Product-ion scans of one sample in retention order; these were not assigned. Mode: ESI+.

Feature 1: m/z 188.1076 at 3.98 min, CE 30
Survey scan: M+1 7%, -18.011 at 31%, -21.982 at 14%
136.140; I=1
188.107; I=100

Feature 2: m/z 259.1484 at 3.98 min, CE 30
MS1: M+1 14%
145.163; I=100

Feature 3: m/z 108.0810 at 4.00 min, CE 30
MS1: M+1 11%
80.050; I=42
108.081; I=100

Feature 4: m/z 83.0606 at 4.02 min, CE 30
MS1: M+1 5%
56.050; I=2
83.061; I=100

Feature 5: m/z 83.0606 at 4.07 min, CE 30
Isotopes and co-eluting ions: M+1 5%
56.050; I=2
83.061; I=100

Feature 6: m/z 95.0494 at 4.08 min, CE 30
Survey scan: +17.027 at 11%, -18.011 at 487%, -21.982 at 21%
67.054; I=31
95.050; I=100

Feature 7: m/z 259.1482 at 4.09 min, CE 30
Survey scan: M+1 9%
125.841; I=75
247.071; I=80
248.231; I=100

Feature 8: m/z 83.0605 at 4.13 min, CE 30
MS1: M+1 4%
56.050; I=2
83.061; I=100

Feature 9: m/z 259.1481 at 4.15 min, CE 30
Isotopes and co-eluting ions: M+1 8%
59.765; I=48
80.691; I=58
200.051; I=78
224.264; I=56
251.345; I=57
259.145; I=100

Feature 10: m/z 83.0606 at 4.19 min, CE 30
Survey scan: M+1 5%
56.050; I=2
83.061; I=100

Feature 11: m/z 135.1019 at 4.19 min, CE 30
53.191; I=74
55.480; I=100
59.745; I=82

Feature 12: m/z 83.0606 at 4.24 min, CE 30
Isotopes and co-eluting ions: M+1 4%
56.050; I=2
83.061; I=100

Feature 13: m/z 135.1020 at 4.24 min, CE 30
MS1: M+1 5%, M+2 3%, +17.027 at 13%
55.348; I=75
73.065; I=100
84.945; I=78
101.847; I=67
120.432; I=65
130.322; I=71

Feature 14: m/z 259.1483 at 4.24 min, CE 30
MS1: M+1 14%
166.210; I=62
200.074; I=100

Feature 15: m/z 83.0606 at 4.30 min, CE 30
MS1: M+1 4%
56.050; I=2
83.061; I=100

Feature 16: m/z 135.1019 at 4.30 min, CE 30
52.691; I=75
56.167; I=63
73.065; I=100
94.666; I=73

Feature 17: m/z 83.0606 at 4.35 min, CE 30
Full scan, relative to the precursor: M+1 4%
56.050; I=2
83.061; I=100

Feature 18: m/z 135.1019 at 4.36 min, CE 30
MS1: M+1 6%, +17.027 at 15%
73.065; I=49
81.690; I=27
100.362; I=23
107.061; I=100
125.212; I=30

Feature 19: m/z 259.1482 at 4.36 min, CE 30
56.046; I=12
160.076; I=100
225.137; I=13
259.145; I=80

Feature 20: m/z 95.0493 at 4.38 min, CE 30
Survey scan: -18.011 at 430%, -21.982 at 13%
67.054; I=43
95.049; I=100

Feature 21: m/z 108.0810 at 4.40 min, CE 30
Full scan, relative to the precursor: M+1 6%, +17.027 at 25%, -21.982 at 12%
80.050; I=1
108.081; I=100

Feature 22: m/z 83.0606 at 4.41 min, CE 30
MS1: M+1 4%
56.050; I=2
83.061; I=100

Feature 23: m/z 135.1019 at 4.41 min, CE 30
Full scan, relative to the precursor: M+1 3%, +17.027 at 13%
73.065; I=8
107.061; I=100

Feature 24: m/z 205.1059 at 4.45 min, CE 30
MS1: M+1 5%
149.024; I=1
205.106; I=100

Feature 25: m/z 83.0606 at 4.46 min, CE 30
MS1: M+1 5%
56.050; I=2
83.061; I=100

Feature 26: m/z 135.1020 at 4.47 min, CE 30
55.973; I=14
61.018; I=14
107.061; I=100

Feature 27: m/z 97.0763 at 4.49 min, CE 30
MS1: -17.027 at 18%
56.050; I=6
97.076; I=100

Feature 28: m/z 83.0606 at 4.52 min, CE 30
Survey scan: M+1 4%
56.050; I=2
83.061; I=100

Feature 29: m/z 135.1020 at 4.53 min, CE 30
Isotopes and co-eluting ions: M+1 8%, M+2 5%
52.418; I=53
64.259; I=58
65.271; I=60
68.680; I=54
78.346; I=56
80.584; I=50
88.838; I=54
107.061; I=100
118.478; I=55
131.287; I=61
132.014; I=55

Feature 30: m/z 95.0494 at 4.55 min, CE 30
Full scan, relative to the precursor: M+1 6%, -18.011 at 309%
67.055; I=64
95.049; I=100

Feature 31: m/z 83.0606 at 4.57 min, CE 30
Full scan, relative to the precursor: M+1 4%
56.050; I=2
83.061; I=100

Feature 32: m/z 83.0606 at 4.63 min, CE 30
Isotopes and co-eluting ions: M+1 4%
56.050; I=2
83.061; I=100

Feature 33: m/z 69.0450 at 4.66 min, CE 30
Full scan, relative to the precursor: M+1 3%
69.045; I=100

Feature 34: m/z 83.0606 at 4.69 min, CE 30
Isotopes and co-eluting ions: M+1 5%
56.050; I=2
83.061; I=100

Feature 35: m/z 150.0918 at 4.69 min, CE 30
91.069; I=1
108.081; I=1
121.942; I=1
133.077; I=4
150.092; I=100

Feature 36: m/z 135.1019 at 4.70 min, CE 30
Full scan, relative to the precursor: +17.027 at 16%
73.065; I=100
77.016; I=83
77.021; I=91

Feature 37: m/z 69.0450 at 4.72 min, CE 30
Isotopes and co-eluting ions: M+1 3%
69.045; I=100

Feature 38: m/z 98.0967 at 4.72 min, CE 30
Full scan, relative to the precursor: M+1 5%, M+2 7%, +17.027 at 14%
70.065; I=7
98.097; I=100

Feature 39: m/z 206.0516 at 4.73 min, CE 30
163.033; I=1
164.041; I=38
165.025; I=6
188.093; I=2
206.051; I=100

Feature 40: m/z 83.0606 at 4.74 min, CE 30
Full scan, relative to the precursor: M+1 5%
56.050; I=2
83.061; I=100

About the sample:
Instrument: Thermo Q Exactive Plus Orbitrap
Run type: pooled QC
Method: HILIC, positive mode
Sample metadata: material: Jejunum
Project: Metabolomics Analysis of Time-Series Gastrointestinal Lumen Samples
